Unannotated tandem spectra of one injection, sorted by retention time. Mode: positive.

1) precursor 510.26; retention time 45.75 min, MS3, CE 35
very strong (60-100%) | 478.2098
strong (25-60%) | 337.1876
medium (5-25%) | 369.1854
weak (0-5%) | 370.2093

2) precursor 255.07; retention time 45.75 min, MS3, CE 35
very strong (60-100%) | 137.0141; 199.0936; 227.0904
strong (25-60%) | 237.1247
medium (5-25%) | 145.0915; 209.1544
weak (0-5%) | 132.9704; 164.9477; 181.0844; 211.1131

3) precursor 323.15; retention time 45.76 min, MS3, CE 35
very strong (60-100%) | 161.0871; 199.2549; 291.0871
medium (5-25%) | 259.0591; 292.0387

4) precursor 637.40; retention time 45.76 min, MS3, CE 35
very strong (60-100%) | 454.3812; 619.2414
strong (25-60%) | 453.2813
medium (5-25%) | 338.2564; 401.1614; 402.3464; 403.2299; 452.2702; 478.3182; 479.2208; 480.2464; 495.2167; 496.2656; 498.2869; 593.3417; 601.3526
weak (0-5%) | 339.1726; 497.3770; 575.2703; 577.2974

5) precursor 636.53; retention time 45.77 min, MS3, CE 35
very strong (60-100%) | 453.2862; 618.2059
strong (25-60%) | 452.2884; 479.1512
medium (5-25%) | 338.1841; 401.1585; 402.2083; 454.2750; 478.0853; 495.3281; 497.1772; 592.2313; 600.2141; 619.3592
weak (0-5%) | 262.1865; 311.5106; 459.3703; 477.2266; 480.1974; 494.4713; 496.3005; 574.2297; 575.8701; 576.6528; 601.3823

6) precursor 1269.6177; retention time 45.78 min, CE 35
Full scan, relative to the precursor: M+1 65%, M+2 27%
very strong (60-100%) | 1159.5254; 1196.2854; 1237.7344
strong (25-60%) | 558.3602; 1129.9351; 1214.4561; 1223.9653; 1224.6289; 1240.4185; 1254.4214
medium (5-25%) | 401.2966; 434.1459; 470.4145; 504.2410; 569.5874; 692.2018; 702.4878; 807.4170; 848.3257; 941.2136; 952.0189; 1079.0867; 1153.7629; 1232.5569; 1252.0004

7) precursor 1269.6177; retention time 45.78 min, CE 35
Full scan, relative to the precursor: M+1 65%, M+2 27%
very strong (60-100%) | 1188.8356; 1227.1097
strong (25-60%) | 819.1415; 1211.2854; 1237.6056; 1243.2791
medium (5-25%) | 364.7724; 474.7643; 570.9565; 719.8685; 747.4399; 858.5022; 867.6587; 950.5144; 1123.4963; 1141.7192; 1174.7483; 1182.0579; 1196.5790; 1198.1758; 1202.9404; 1205.2024; 1206.0201; 1226.4803; 1249.6157; 1257.7975
weak (0-5%) | 1118.7925; 1139.8224

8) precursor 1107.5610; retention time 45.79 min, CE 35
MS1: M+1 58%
very strong (60-100%) | 1030.1561
strong (25-60%) | 1080.0994; 1092.8932
medium (5-25%) | 326.1085; 615.7949; 633.5953; 1020.6492; 1061.2793

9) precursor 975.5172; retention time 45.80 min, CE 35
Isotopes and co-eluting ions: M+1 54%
very strong (60-100%) | 928.4841
strong (25-60%) | 439.3984; 457.2477; 615.1599; 902.5013; 912.4659; 951.6513; 954.7606
medium (5-25%) | 475.0678; 597.4788; 633.1323; 700.4831; 720.4612; 869.4586; 933.0896; 945.0581; 952.5701; 963.2090
weak (0-5%) | 800.0788; 812.9081

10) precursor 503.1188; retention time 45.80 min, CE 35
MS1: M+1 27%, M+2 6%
very strong (60-100%) | 255.0870
medium (5-25%) | 323.1233

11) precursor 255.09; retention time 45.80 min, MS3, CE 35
very strong (60-100%) | 199.0990
strong (25-60%) | 136.9531; 227.1715; 237.1088
medium (5-25%) | 145.1266; 180.9476; 185.0074; 209.0652; 211.0831

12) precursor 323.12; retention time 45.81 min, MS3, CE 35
very strong (60-100%) | 291.2560
strong (25-60%) | 161.0391; 199.0509
medium (5-25%) | 137.0653; 259.0455; 262.8395; 295.2960; 308.1360
weak (0-5%) | 292.0524

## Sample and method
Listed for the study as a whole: food metagenome, blank sample
MS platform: LTQ-FT (Thermo Fisher Scientific)
Sample: food: Tofu; organism: food metagenome
Dataset: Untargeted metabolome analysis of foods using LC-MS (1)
